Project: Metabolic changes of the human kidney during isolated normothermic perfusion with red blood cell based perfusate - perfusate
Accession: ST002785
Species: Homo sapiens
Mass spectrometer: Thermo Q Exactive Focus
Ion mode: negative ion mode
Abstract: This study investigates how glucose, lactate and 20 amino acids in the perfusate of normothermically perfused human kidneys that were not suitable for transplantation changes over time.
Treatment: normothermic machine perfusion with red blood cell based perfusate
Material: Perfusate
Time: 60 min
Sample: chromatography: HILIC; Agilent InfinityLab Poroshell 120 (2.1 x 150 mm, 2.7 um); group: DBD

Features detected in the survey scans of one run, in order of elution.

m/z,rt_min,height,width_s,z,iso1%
194.409,12.01,1.5e5,9,-,-
350.749,12.01,1.2e5,2,-,-
167.057,12.01,1.0e5,34,-,-
160.893,12.01,7.1e4,3,-,-
139.081,12.01,4.4e4,6,-,-
131.071,12.01,6.7e4,5,-,-
165.040,12.01,6.7e4,2,-,-
373.905,12.01,5.8e4,4,-,-
171.103,12.02,9.9e4,4,-,-
86.974,12.02,5.8e4,4,-,-
193.911,12.02,1.4e5,9,-,-
393.856,12.02,1.0e5,8,-,-
149.072,12.02,5.3e4,2,-,-
78.956,12.03,1.2e5,4,-,-
280.389,12.03,4.9e4,5,-,-
360.958,12.03,4.8e4,6,-,-
79.957,12.03,3.3e4,5,-,-
351.101,12.03,1.0e5,5,-,-
234.378,12.03,5.8e4,4,-,-
374.907,12.03,4.1e4,3,-,-
182.093,12.04,8.9e4,4,-,-
643.409,12.04,6.7e4,6,-,-
165.040,12.05,5.7e4,3,-,-
582.803,12.05,4.7e4,6,-,-
813.964,12.05,3.0e4,3,-,-
199.957,12.06,7.5e4,16,-,-
157.005,12.06,6.8e4,4,-,-
168.980,12.06,5.3e4,3,-,-
123.989,12.06,4.8e4,9,-,-
307.876,12.07,2.1e5,10,1,27
306.875,12.07,2.0e5,6,-,-
174.899,12.07,1.1e5,6,-,-
187.107,12.07,8.6e4,13,-,-
164.011,12.07,5.8e4,6,-,-
612.756,12.07,4.7e4,5,-,-
290.107,12.07,4.6e4,3,-,-
897.782,12.08,7.3e4,6,-,-
916.760,12.08,6.0e4,5,-,-
125.899,12.08,3.2e4,5,-,-
721.823,12.08,9.2e4,5,-,-
182.093,12.09,7.0e4,3,-,-
93.981,12.09,5.1e4,10,-,-
119.070,12.09,4.7e4,5,-,-
359.108,12.09,4.2e4,3,-,-
821.775,12.09,3.7e4,4,-,-
90.019,12.09,3.2e4,2,-,-
154.965,12.10,4.4e4,3,-,-
838.346,12.10,3.6e4,2,-,-
740.801,12.10,1.9e5,10,-,-
196.895,12.10,6.3e4,3,-,-
926.324,12.10,4.7e4,5,-,-
287.397,12.10,3.7e4,2,-,-
241.012,12.11,9.8e4,13,-,-
136.991,12.11,5.8e4,15,-,-
98.972,12.11,3.6e4,2,-,-
414.979,12.12,1.6e5,11,-,-
675.960,12.12,6.2e4,8,-,-
394.857,12.12,4.9e4,2,-,-
162.982,12.12,8.5e4,22,-,-
809.803,12.12,6.1e4,4,-,-
224.095,12.12,5.4e4,3,-,-
236.971,12.12,4.7e4,3,-,-
151.051,12.12,4.1e4,4,-,-
368.081,12.12,3.0e4,6,-,-
159.893,12.13,5.2e4,5,-,-
797.888,12.13,5.0e4,8,-,-
633.842,12.13,6.5e4,12,-,-
111.000,12.13,6.4e4,24,-,-
168.980,12.13,6.2e4,19,-,-
128.951,12.13,5.4e4,22,-,-
186.077,12.13,5.3e4,3,-,-
153.991,12.13,4.8e4,5,-,-
280.389,12.13,3.6e4,3,-,-
350.740,12.14,8.6e4,5,-,-
351.091,12.14,5.9e4,2,-,-
125.900,12.14,5.8e4,3,-,-
486.853,12.14,4.9e4,15,-,-
167.984,12.14,4.2e4,2,-,-
584.976,12.14,3.8e4,4,-,-
76.979,12.14,9.4e4,12,-,-
778.756,12.14,6.8e4,11,-,-
446.027,12.14,3.5e4,11,-,-
172.958,12.15,7.7e4,11,-,-
182.093,12.15,7.5e4,4,-,-
176.183,12.15,5.7e4,2,-,-
173.742,12.15,5.4e4,4,-,-
253.217,12.15,3.6e4,5,-,-
139.080,12.15,3.5e4,3,-,-
274.937,12.15,3.4e4,6,-,-
897.783,12.15,3.2e4,3,-,-
99.006,12.16,1.8e5,15,-,-
276.972,12.16,8.3e4,10,-,-
143.071,12.16,6.2e4,19,-,-
119.070,12.16,5.7e4,3,-,-
185.941,12.16,5.1e4,3,-,-
348.000,12.16,4.4e4,8,-,-
79.957,12.16,4.3e4,7,-,-
394.872,12.16,3.8e4,3,-,-
91.031,12.16,3.1e4,5,-,-
273.937,12.16,1.1e5,15,-,-
